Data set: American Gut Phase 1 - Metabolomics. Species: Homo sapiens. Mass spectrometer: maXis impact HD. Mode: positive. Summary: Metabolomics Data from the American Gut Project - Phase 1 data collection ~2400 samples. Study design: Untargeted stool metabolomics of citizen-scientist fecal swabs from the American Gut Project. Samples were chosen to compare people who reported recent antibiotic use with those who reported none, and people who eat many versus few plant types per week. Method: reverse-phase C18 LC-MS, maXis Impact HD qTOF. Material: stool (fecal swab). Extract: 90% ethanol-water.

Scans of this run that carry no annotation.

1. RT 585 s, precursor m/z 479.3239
479.3260   477; 477.4447   26; 477.4017   28; 477.3209   22; 477.2811   25; 465.3748   29; 436.3552   52; 435.3546   82; 431.0707   37; 369.0789   30; 311.1294   25; 303.0563   22; 283.1793   26; 269.1759   29; 267.1679   36; 247.2473   30; 225.0399   41; 204.1406   38; 174.1034   58; 156.1463   34; 133.0853   30; 113.0993   42; 100.9893   35; 98.9833   999; 80.9697   40

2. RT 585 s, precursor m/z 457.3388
457.3401   999; 441.2706   39; 435.3641   39; 420.2212   45; 411.2728   39; 372.0326   34; 369.2275   38; 365.2950   29; 348.0513   36; 317.1141   32; 289.1548   38; 270.3090   29; 262.9947   43; 237.1490   39; 190.8967   75; 177.0548   41; 134.0646   45; 115.0738   52; 98.9808   46

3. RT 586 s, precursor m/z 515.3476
515.3550   999; 513.5034   37; 511.8280   27; 493.8354   27; 476.9716   29; 459.2842   31; 457.3451   51; 403.2672   43; 363.0805   32; 355.1307   34; 345.1480   49; 327.2094   34; 283.2625   58; 273.0621   41; 190.8994   29; 147.1187   87; 129.0849   43; 84.0432   53

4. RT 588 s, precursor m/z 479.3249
479.3243   558; 476.1298   26; 448.8629   46; 439.3562   25; 437.3854   27; 436.3627   68; 435.3688   127; 431.3323   22; 419.2401   27; 417.2910   26; 364.1789   25; 311.1404   47; 268.1731   52; 267.1701   80; 256.2650   25; 254.2499   36; 243.1365   22; 206.1579   23; 124.9390   41; 119.0795   21; 100.9883   59; 98.9830   999; 85.1018   28

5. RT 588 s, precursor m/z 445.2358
443.3093   999; 443.2372   197; 419.9969   262; 401.2608   254; 399.2233   860; 359.0265   287; 341.1971   188; 305.0082   188; 203.0257   139; 193.1092   197

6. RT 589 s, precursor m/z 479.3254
479.3213   426; 477.3977   24; 477.3196   25; 477.2856   24; 436.9749   28; 436.3630   60; 435.3613   176; 400.2003   29; 365.1697   22; 353.1944   27; 311.1378   81; 311.1110   29; 283.1855   30; 269.1788   25; 267.1737   139; 267.1387   23; 257.3052   32; 225.2336   20; 203.1288   24; 177.1172   22; 172.9773   23; 169.1990   27; 167.0718   28; 137.0600   24; 124.9336   50; 116.9970   92; 98.9830   999; 87.0424   77

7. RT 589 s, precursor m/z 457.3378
457.3386   999; 455.4006   39; 455.3353   79; 455.2151   37; 454.3335   35; 439.2994   25; 391.3015   42; 341.2002   26; 340.1761   24; 325.1198   35; 221.1170   25; 190.8976   25; 139.0736   32

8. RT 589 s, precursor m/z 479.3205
479.3236   594; 477.2725   26; 476.2322   30; 459.2874   28; 450.9497   29; 436.3629   56; 435.3563   62; 433.3603   22; 364.1640   20; 281.2019   22; 267.1705   112; 252.0475   20; 235.1277   23; 224.9004   22; 172.2132   26; 169.1881   26; 165.0899   31; 160.1183   22; 147.1185   34; 141.1629   32; 133.0845   27; 124.9370   21; 116.9936   79; 98.9833   999; 87.0403   37; 85.1005   37

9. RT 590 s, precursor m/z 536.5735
533.3347   150; 533.2753   67; 520.5052   67; 515.8541   77; 489.2315   80; 479.3229   163; 473.4384   61; 452.4138   99; 428.9134   73; 355.0404   89; 344.9675   54; 310.3063   70; 299.3029   198; 284.2840   128; 283.2849   364; 282.2788   999; 281.2953   198; 279.2046   131; 239.2346   67; 235.0921   70; 207.0247   77; 201.1717   102; 200.9070   73; 198.9078   102; 171.1129   54; 101.0700   274; 87.0381   86; 86.0984   64

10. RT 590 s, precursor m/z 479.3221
479.3264   563; 477.0102   30; 476.3251   23; 475.3424   31; 450.0035   22; 436.3649   69; 435.3553   103; 434.2543   29; 366.1745   40; 321.2338   23; 311.1341   154; 267.2282   27; 267.1724   263; 267.1341   35; 240.2621   27; 212.2067   24; 161.1278   21; 124.9411   34; 116.9938   51; 99.9300   29; 98.9840   999; 87.0426   23

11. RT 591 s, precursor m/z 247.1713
202.2249   96; 189.1136   71; 165.1130   156; 148.0853   63; 126.0623   52; 125.0898   156; 124.0872   999; 83.0604   47

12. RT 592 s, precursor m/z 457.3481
414.9720   473; 414.2558   552; 412.2829   815; 391.3055   920; 386.1756   578; 353.2124   815; 322.2400   867; 290.1573   999; 289.1496   999; 195.0988   657; 191.0995   815; 177.0634   447; 137.0576   421
